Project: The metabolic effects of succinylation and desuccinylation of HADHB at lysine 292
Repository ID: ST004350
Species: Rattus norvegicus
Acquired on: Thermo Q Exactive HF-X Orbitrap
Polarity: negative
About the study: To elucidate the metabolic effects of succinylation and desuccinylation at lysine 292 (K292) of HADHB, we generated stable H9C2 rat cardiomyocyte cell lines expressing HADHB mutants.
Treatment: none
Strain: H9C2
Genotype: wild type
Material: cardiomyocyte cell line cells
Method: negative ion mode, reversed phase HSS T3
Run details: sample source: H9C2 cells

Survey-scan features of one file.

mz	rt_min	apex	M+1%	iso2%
646.1273	8.47	1.1e6	-	-
225.0248	8.47	9.3e5	-	-
92.0206	8.47	6.8e5	-	-
225.0618	8.47	6.4e5	-	-
350.3047	8.47	5.8e5	-	-
314.0774	8.48	6.3e6	-	-
645.1320	8.48	2.5e6	-	-
647.1239	8.48	1.6e6	48	25
224.0279	8.48	1.5e6	-	-
138.0187	8.49	5.7e5	-	-
373.0433	8.51	1.9e6	33	-
379.3216	8.51	1.2e6	31	-
341.2697	8.51	1.2e6	-	-
393.3104	8.51	1.1e6	-	-
394.2778	8.52	1.4e6	-	-
421.3681	8.52	5.6e5	-	-
134.0713	8.53	5.0e5	-	-
157.0511	8.54	6.1e6	8	-
172.0618	8.54	5.0e6	9	-
133.0507	8.54	4.9e6	4	-
120.0558	8.54	4.5e6	7	-
118.0401	8.54	4.3e6	7	-
186.0771	8.54	4.0e6	9	-
147.0666	8.54	3.7e6	7	-
171.0665	8.54	3.6e6	11	12
132.0554	8.54	3.5e6	6	22
92.0242	8.54	3.4e6	-	-
159.0670	8.54	3.1e6	-	-
213.0886	8.54	2.8e6	-	-
91.0292	8.54	2.7e6	-	-
205.0726	8.54	2.5e6	-	-
124.0505	8.54	2.5e6	-	-
121.0505	8.54	2.4e6	-	-
225.0884	8.54	2.2e6	-	-
109.0395	8.54	2.1e6	-	-
198.0781	8.54	2.0e6	-	-
184.0622	8.54	2.0e6	-	-
107.0242	8.54	1.8e6	-	-
158.0464	8.54	1.8e6	-	-
144.0559	8.54	1.5e6	-	-
210.0774	8.54	1.3e6	-	-
143.0350	8.54	1.3e6	-	-
211.0726	8.54	1.2e6	-	-
237.0893	8.54	1.2e6	-	-
104.0245	8.54	1.2e6	-	-
212.0938	8.54	1.2e6	-	-
188.0934	8.54	1.2e6	-	-
627.5565	8.54	1.2e6	-	-
252.1001	8.54	1.2e6	-	-
148.0509	8.54	1.2e6	-	-
173.0825	8.54	1.1e6	-	-
105.0447	8.54	1.1e6	-	-
271.2543	8.54	1.0e6	-	-
161.0824	8.54	1.0e6	-	-
200.0938	8.54	9.7e5	-	-
148.0619	8.54	9.6e5	-	-
183.0664	8.54	9.4e5	-	-
146.0713	8.54	9.4e5	-	-
136.0504	8.54	9.1e5	-	-
185.0823	8.54	8.7e5	-	-
227.1049	8.54	7.9e5	-	-
146.0351	8.54	7.9e5	-	-
174.0774	8.54	7.8e5	-	-
120.0192	8.54	7.4e5	-	-
160.0622	8.54	7.2e5	-	-
187.0617	8.54	7.0e5	-	-
266.1153	8.54	6.7e5	-	-
201.0884	8.54	6.1e5	-	-
96.0080	8.54	6.1e5	-	-
156.0554	8.54	6.1e5	-	-
142.0403	8.54	5.8e5	-	-
170.0466	8.54	5.6e5	-	-
264.0994	8.54	5.5e5	-	-
223.0733	8.54	5.5e5	-	-
164.0458	8.54	5.3e5	-	-
226.0829	8.54	5.2e5	-	-
90.0085	8.56	3.2e6	-	-
134.0347	8.56	2.5e6	-	-
116.0241	8.56	2.4e6	-	-
155.0350	8.56	9.3e5	-	-
89.0135	8.56	8.7e5	-	-
382.2970	8.56	6.4e5	-	-
99.0078	8.56	5.1e5	-	-
178.0613	8.57	5.0e5	-	-
297.2800	8.59	3.5e6	23	-
182.9880	8.59	2.0e6	-	-
386.2925	8.59	8.1e5	-	-
137.0233	8.59	5.0e5	-	-
89.0234	8.61	5.3e6	-	-
92.0105	8.61	2.2e6	-	-
481.2665	8.61	1.2e6	40	-
141.0158	8.61	1.2e6	-	-
311.2949	8.61	1.0e6	-	-
325.3111	8.61	9.6e5	-	-
147.0837	8.61	8.6e5	-	-
299.2411	8.61	8.2e5	-	-
115.0389	8.61	7.9e5	-	-
171.1382	8.61	7.5e5	-	-
233.1537	8.61	5.5e5	-	-
90.0085	8.62	5.0e6	-	-
129.0546	8.62	8.6e5	-	-
371.0640	8.62	8.5e5	-	-
171.1014	8.62	6.1e5	-	-
129.0184	8.62	5.4e5	-	-
486.4309	8.63	5.6e5	-	-
529.3922	8.65	8.9e5	-	-
572.4765	8.65	8.1e5	-	-
560.4784	8.65	6.2e5	-	-
283.3004	8.66	3.7e6	-	-
283.2927	8.66	3.5e6	-	-
570.4673	8.66	8.2e5	-	-
760.5292	8.66	8.0e5	-	-
375.0356	8.66	8.0e5	-	-
282.0178	8.66	6.3e5	-	-
823.5450	8.66	6.0e5	-	-
284.5165	8.66	5.3e5	-	-
319.2402	8.67	6.3e6	25	29
446.3765	8.67	2.2e6	36	-
161.0824	8.67	9.6e5	-	-
574.4517	8.67	6.4e5	-	-
200.0573	8.67	6.0e5	-	-
460.3116	8.67	5.5e5	-	-
189.0775	8.67	5.3e5	-	-
157.0512	8.68	5.8e6	-	-
172.0618	8.68	4.9e6	7	-
133.0507	8.68	3.9e6	-	-
186.0772	8.68	3.6e6	-	-
92.0242	8.68	3.3e6	-	-
213.0886	8.68	3.2e6	-	-
121.0505	8.68	3.2e6	-	-
118.0398	8.68	3.2e6	-	-
171.0666	8.68	3.0e6	-	-
132.0554	8.68	2.7e6	-	-
343.2849	8.68	2.5e6	20	-
159.0668	8.68	2.4e6	-	-
383.1896	8.68	2.4e6	-	-
147.0666	8.68	2.3e6	-	-
198.0781	8.68	2.2e6	-	-
163.0614	8.68	2.0e6	-	-
158.0461	8.68	2.0e6	-	-
225.0883	8.68	2.0e6	-	-
122.0351	8.68	1.7e6	-	-
237.0894	8.68	1.4e6	-	-
184.0621	8.68	1.3e6	-	-
495.3509	8.68	1.3e6	-	-
239.1048	8.68	1.2e6	-	-
200.0934	8.68	1.1e6	-	-
199.0726	8.68	1.1e6	-	-
211.0731	8.68	1.1e6	-	-
148.0508	8.68	1.1e6	-	-
169.0513	8.68	1.1e6	-	-
212.0939	8.68	1.0e6	-	-
174.0774	8.68	1.0e6	-	-
227.1049	8.68	9.4e5	-	-
144.0560	8.68	9.4e5	-	-
160.0621	8.68	9.1e5	-	-
148.0616	8.68	8.4e5	-	-
223.0740	8.68	7.8e5	-	-
188.0568	8.68	7.6e5	-	-
406.2440	8.68	7.3e5	-	-
175.0612	8.68	7.2e5	-	-
266.1155	8.68	6.6e5	-	-
327.2904	8.68	5.9e5	-	-
97.0034	8.68	5.6e5	-	-
135.0667	8.68	5.5e5	-	-
162.0780	8.68	5.5e5	-	-
174.0405	8.68	5.3e5	-	-
339.3262	8.68	5.3e5	-	-
130.0400	8.70	5.1e6	-	-
297.2422	8.70	3.2e6	23	-
116.0241	8.70	2.4e6	-	-
108.0193	8.70	1.9e6	-	-
444.3127	8.70	1.7e6	-	-
210.0775	8.70	1.4e6	-	-
93.0081	8.70	1.3e6	-	-
196.0618	8.70	1.3e6	-	-
136.8908	8.70	1.3e6	-	-
418.2978	8.70	1.1e6	-	-
155.0352	8.70	1.1e6	-	-
182.0458	8.70	1.1e6	-	-
183.0666	8.70	1.0e6	-	-
817.5021	8.70	8.8e5	-	-
173.0460	8.70	8.6e5	-	-
133.0131	8.70	8.2e5	-	-
105.0446	8.70	7.9e5	-	-
557.4212	8.70	6.6e5	-	-
398.2719	8.70	6.4e5	-	-
135.8938	8.70	5.2e5	-	-
134.8935	8.71	4.4e6	-	-
377.2813	8.71	2.0e6	-	-
625.5788	8.71	1.3e6	-	-
429.2998	8.71	7.5e5	-	-
574.4964	8.72	3.5e6	40	-
84.0081	8.72	2.6e6	-	-
313.0784	8.73	5.9e6	-	-
297.0467	8.73	3.7e6	-	-
421.3681	8.73	3.4e6	-	-
393.3729	8.73	2.9e6	-	-
379.3198	8.73	2.3e6	-	-
91.0209	8.73	2.1e6	-	-
